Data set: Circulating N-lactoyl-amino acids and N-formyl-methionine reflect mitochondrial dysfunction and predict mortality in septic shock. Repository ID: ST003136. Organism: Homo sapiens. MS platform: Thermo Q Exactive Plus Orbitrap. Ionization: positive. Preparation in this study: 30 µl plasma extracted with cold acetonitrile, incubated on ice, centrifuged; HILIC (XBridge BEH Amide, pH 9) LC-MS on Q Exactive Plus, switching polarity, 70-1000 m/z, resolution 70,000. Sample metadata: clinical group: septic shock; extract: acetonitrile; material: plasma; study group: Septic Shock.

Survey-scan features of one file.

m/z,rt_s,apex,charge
755.957,370,1.8e6,-
539.471,370,1.7e6,-
580.472,370,1.5e6,2
650.494,370,1.4e6,-
919.963,370,1.3e6,-
878.962,370,1.2e6,-
691.496,370,1.1e6,-
849.940,370,1.1e6,1
662.475,370,1.0e6,2
518.966,370,9.6e5,-
720.015,370,9.6e5,-
797.460,370,9.5e5,-
785.479,370,8.8e5,-
972.945,370,8.5e5,-
75.444,370,8.1e5,-
551.451,370,8.1e5,2
660.964,370,8.0e5,-
510.450,370,7.9e5,-
861.921,370,7.8e5,-
960.964,370,7.4e5,2
656.913,370,7.4e5,-
826.481,370,7.3e5,2
433.035,370,7.1e5,-
902.923,370,7.0e5,-
646.912,370,6.6e5,-
756.459,370,6.2e5,-
879.462,370,6.1e5,-
920.464,370,5.3e5,-
908.483,370,5.2e5,-
943.925,370,4.8e5,-
989.984,370,4.7e5,-
814.500,370,4.7e5,-
563.431,370,4.6e5,-
949.485,370,4.5e5,-
950.962,370,4.5e5,-
604.433,370,4.1e5,-
686.435,370,3.9e5,-
679.515,370,3.7e5,-
984.925,370,3.7e5,-
891.444,370,3.7e5,2
87.218,370,3.1e5,-
333.956,370,3.0e5,-
518.015,370,2.9e5,-
87.749,370,2.7e5,-
555.000,370,2.6e5,-
444.985,370,2.6e5,-
123.003,370,2.6e5,-
944.424,370,2.5e5,-
108.249,370,2.0e5,-
93.667,370,2.0e5,-
96.329,370,1.9e5,-
600.018,370,1.8e5,-
527.490,371,2.0e6,2
772.998,371,1.7e6,-
825.979,371,1.6e6,1
703.476,371,1.1e6,-
907.982,371,1.1e6,-
128.958,371,1.1e6,-
704.953,371,9.7e5,1
896.002,371,8.0e5,-
855.000,371,7.3e5,-
356.066,371,6.3e5,-
838.462,371,6.1e5,-
728.914,371,5.3e5,-
469.448,371,4.9e5,-
274.063,371,4.7e5,-
937.003,371,4.6e5,-
624.930,371,4.5e5,-
896.502,371,3.9e5,-
809.441,371,3.8e5,2
761.518,371,3.2e5,-
978.004,371,2.7e5,-
129.002,371,2.1e5,-
186.977,371,1.8e5,-
360.947,371,1.7e5,-
813.999,373,1.5e6,-
837.961,373,1.5e6,-
732.498,373,8.9e5,-
638.012,373,8.8e5,2
192.061,373,7.7e5,-
931.943,373,7.2e5,-
674.456,373,7.1e5,-
867.483,373,6.9e5,2
228.992,373,6.6e5,-
773.500,373,6.3e5,-
486.489,373,6.1e5,2
742.967,373,5.8e5,-
845.024,373,4.7e5,-
884.020,373,4.5e5,-
244.954,373,3.4e5,-
457.467,373,2.8e5,-
745.624,373,2.1e5,-
187.009,374,3.5e5,-
278.944,374,3.2e5,-
434.984,374,3.1e5,-
868.957,374,3.0e5,-
510.952,374,2.6e5,-
442.950,374,2.0e5,-
598.991,374,1.9e5,-
832.900,375,1.1e6,-
586.891,375,9.8e5,-
914.903,375,7.9e5,-
439.925,375,6.5e5,-
294.939,375,5.9e5,-
563.933,375,5.4e5,-
460.924,375,4.9e5,-
251.952,375,4.9e5,-
378.921,375,3.4e5,-
104.408,375,3.3e5,-
105.582,375,3.1e5,-
766.928,375,2.9e5,-
459.948,375,2.3e5,-
648.891,375,1.9e5,-
318.900,376,1.0e6,-
422.885,376,9.7e5,-
266.109,376,9.3e5,-
438.916,376,9.1e5,-
130.958,376,8.8e5,-
504.888,376,8.4e5,-
356.913,376,6.2e5,-
81.045,376,3.1e5,-
106.972,376,2.9e5,-
123.068,376,2.4e5,-
178.009,376,1.9e5,-
156.949,376,1.8e5,-
138.066,376,1.5e5,-
170.079,377,2.1e6,-
160.133,377,2.0e6,1
225.035,377,1.6e6,-
146.118,377,1.5e6,-
140.082,377,1.3e6,-
140.068,377,8.8e5,-
285.056,377,8.5e5,-
136.048,377,8.0e5,-
340.882,377,7.9e5,-
296.918,377,6.2e5,-
200.176,377,6.0e5,-
229.155,377,5.0e5,-
362.207,377,4.5e5,-
219.027,377,3.9e5,-
370.999,377,3.3e5,-
78.956,377,2.9e5,-
320.134,377,2.7e5,-
392.981,377,1.8e5,-
241.154,377,1.5e5,-
192.074,378,1.9e6,1
124.087,378,5.7e5,-
268.090,378,3.8e5,-
162.113,378,3.7e5,-
306.155,378,3.5e5,-
179.062,378,3.4e5,-
290.160,378,3.0e5,-
132.077,378,2.4e5,-
173.129,378,2.3e5,-
387.087,378,1.9e5,-
427.190,378,1.7e5,-
244.079,379,1.5e6,1
539.095,379,1.0e6,-
261.145,379,8.1e5,-
343.123,379,7.6e5,1
325.113,379,6.3e5,-
163.060,379,5.1e5,-
561.077,379,4.3e5,-
463.016,379,4.1e5,1
707.221,379,4.0e5,-
161.092,379,3.3e5,-
486.978,379,3.2e5,1
171.090,379,3.1e5,-
151.048,379,2.8e5,-
241.130,379,2.6e5,-
85.028,379,2.4e5,-
152.032,379,2.2e5,-
166.108,379,1.9e5,-
134.081,379,1.9e5,-
503.009,379,1.8e5,-
97.029,379,1.4e5,-
127.039,379,1.2e5,-
176.103,381,1.7e6,1
288.119,381,1.5e6,1
673.091,381,1.5e6,-
159.076,381,1.1e6,-
360.150,381,9.1e5,1
421.005,381,9.0e5,1
695.073,381,8.7e5,1
443.014,381,8.5e5,1
222.079,381,6.8e5,-
464.996,381,6.3e5,1
717.055,381,5.4e5,-
148.061,381,5.0e5,-
353.023,381,4.4e5,-
239.064,381,4.3e5,-
346.009,381,4.2e5,-
227.064,381,3.9e5,-
441.034,381,3.6e5,-
285.069,381,3.5e5,1
155.043,381,3.5e5,-
159.113,381,3.5e5,-
233.113,381,3.4e5,-
165.051,381,3.2e5,-
552.190,381,3.2e5,-
739.037,381,2.9e5,1
211.058,381,2.7e5,-
375.005,381,2.5e5,-
251.100,381,2.4e5,-
182.081,381,2.3e5,-
271.090,381,2.0e5,-
126.103,381,1.9e5,-
260.124,381,1.9e5,-
109.060,381,1.8e5,-
187.071,381,1.8e5,-
299.135,381,1.7e5,-
217.082,381,1.6e5,-
310.101,381,1.6e5,-
379.085,381,1.6e5,-
255.096,381,1.5e5,-
156.070,381,1.3e5,-
113.071,381,1.3e5,-
312.068,381,1.3e5,-
453.125,381,1.2e5,-
480.186,382,1.2e6,1
376.142,382,6.5e5,-
217.155,382,4.0e5,-
205.068,382,3.2e5,-
261.108,382,2.9e5,-
278.124,382,2.6e5,-
374.129,382,2.6e5,-
206.114,382,2.3e5,-
494.202,382,2.0e5,-
263.088,382,1.9e5,-
255.145,382,1.8e5,-
219.098,382,1.7e5,-
70.065,382,1.5e5,-
132.102,382,1.4e5,-
258.110,382,1.2e5,-
469.089,383,1.0e6,-
264.091,383,2.9e5,-
491.071,383,2.8e5,-
285.138,383,2.5e5,-
93.065,383,1.8e5,-
185.032,383,1.6e5,-
214.059,383,1.4e5,-
172.072,383,1.3e5,-
223.054,383,1.3e5,-
513.052,383,1.3e5,-
697.282,384,1.7e5,-
205.082,385,5.2e5,-
286.151,385,3.5e5,-
263.124,385,3.4e5,-
246.080,385,2.3e5,-
296.918,385,1.5e5,-
382.150,385,1.5e5,-
190.119,385,1.3e5,-
304.150,387,1.2e6,1
171.169,387,8.1e5,-
367.121,387,6.4e5,1
257.075,387,5.0e5,-
76.076,387,4.7e5,-
232.129,387,4.0e5,-
274.910,387,4.0e5,-
194.033,387,3.9e5,-
359.124,387,2.6e5,-
326.132,387,2.1e5,-
157.074,387,2.1e5,-
266.124,387,2.0e5,-
279.056,387,1.8e5,-
430.162,387,1.5e5,-
257.062,387,1.3e5,-
237.096,387,1.2e5,-
372.190,388,1.5e6,-
191.066,388,1.4e6,1
349.111,388,1.1e6,1
462.176,388,1.1e6,1
527.158,388,9.7e5,1
213.048,388,4.0e5,-
365.085,388,2.5e5,-
585.744,388,2.4e5,2
302.117,388,2.4e5,1
371.187,388,2.3e5,-
245.113,388,2.0e5,-
141.066,388,1.7e5,-
288.106,388,1.5e5,-
337.153,388,1.3e5,-
258.127,388,1.3e5,-
235.030,388,1.3e5,-
543.133,388,1.2e5,-
138.055,388,1.2e5,-
393.120,390,1.9e6,-
371.223,390,1.4e5,-
145.097,390,1.4e5,-
122.081,391,1.2e6,-
346.020,391,1.0e6,1
320.035,391,4.5e5,-
365.203,391,2.8e5,-
95.060,391,2.2e5,-
368.002,391,2.1e5,-
552.190,391,1.9e5,-
112.087,391,1.7e5,-
236.124,391,1.5e5,-
525.115,391,1.4e5,-
298.053,393,2.0e6,1
124.087,393,7.8e5,1
74.096,393,3.1e5,-
270.101,393,2.9e5,-
111.055,393,2.2e5,-
125.071,393,1.9e5,-
285.119,393,1.6e5,-
338.145,393,1.5e5,-
252.108,393,1.5e5,-
246.924,393,1.4e5,-
259.093,393,1.3e5,-
118.086,394,1.6e6,1
262.888,394,1.4e6,-
164.921,394,1.3e6,-
160.060,394,1.2e6,-
132.066,394,9.6e5,-
84.044,394,8.7e5,1
238.092,394,8.7e5,1
191.103,394,8.2e5,1
70.065,394,7.1e5,-
157.061,394,6.6e5,-
116.071,394,6.0e5,-
114.091,394,5.3e5,-
274.092,394,5.2e5,-
230.116,394,4.9e5,-
382.837,394,4.7e5,-
171.077,394,4.6e5,1
205.118,394,4.4e5,1
292.103,394,4.4e5,-
106.050,394,4.3e5,-
317.056,394,3.6e5,-
75.055,394,3.5e5,-
435.017,394,3.4e5,-
454.156,394,3.4e5,-
284.870,394,3.3e5,-
263.088,394,3.3e5,-
247.093,394,3.1e5,-
189.087,394,3.0e5,-
292.114,394,2.9e5,-
183.965,394,2.9e5,-
656.201,394,2.9e5,-
194.118,394,2.6e5,1
149.023,394,2.1e5,-
413.035,394,2.0e5,-
332.127,394,1.9e5,-
309.129,394,1.9e5,-
149.056,394,1.8e5,-
306.852,394,1.8e5,-
314.096,394,1.8e5,-
456.998,394,1.7e5,-
133.061,394,1.6e5,-
324.129,394,1.6e5,-
169.061,394,1.5e5,-
217.082,394,1.5e5,-
278.862,394,1.4e5,-
90.055,394,1.3e5,-
192.050,394,1.3e5,-
120.066,394,1.3e5,-
158.913,394,1.2e5,-
180.894,394,1.2e5,-
321.141,394,1.2e5,-
466.171,395,1.2e6,1
231.098,395,1.2e6,1
261.108,395,2.5e5,-
363.224,395,1.6e5,-
329.157,395,1.2e5,-
286.140,396,6.5e5,1
247.129,396,2.4e5,-
302.135,396,2.4e5,-
374.129,396,2.4e5,-
204.913,396,1.8e5,-
100.112,396,1.6e5,-
268.166,396,1.4e5,-
122.081,397,1.4e6,1
162.076,397,8.0e5,1
241.130,397,4.4e5,-
221.077,397,3.0e5,-
365.174,397,3.0e5,-
271.104,397,1.7e5,-
180.087,397,1.6e5,-
233.113,399,5.2e5,-
407.214,399,2.0e5,-
144.066,399,1.3e5,-
351.159,400,2.1e6,-
129.066,400,7.9e5,-
203.139,400,5.2e5,-
86.058,400,2.8e5,-
134.045,400,2.5e5,-
159.076,401,1.0e6,-
143.082,401,9.8e5,-
88.039,401,9.3e5,-
131.082,401,9.0e5,-
349.017,401,6.5e5,-
638.100,401,3.4e5,-
351.013,401,3.0e5,-
347.014,401,2.8e5,-
203.103,401,2.2e5,-
145.097,401,1.8e5,-
351.150,402,1.9e6,-
645.118,402,1.2e6,1
73.524,402,3.3e5,-
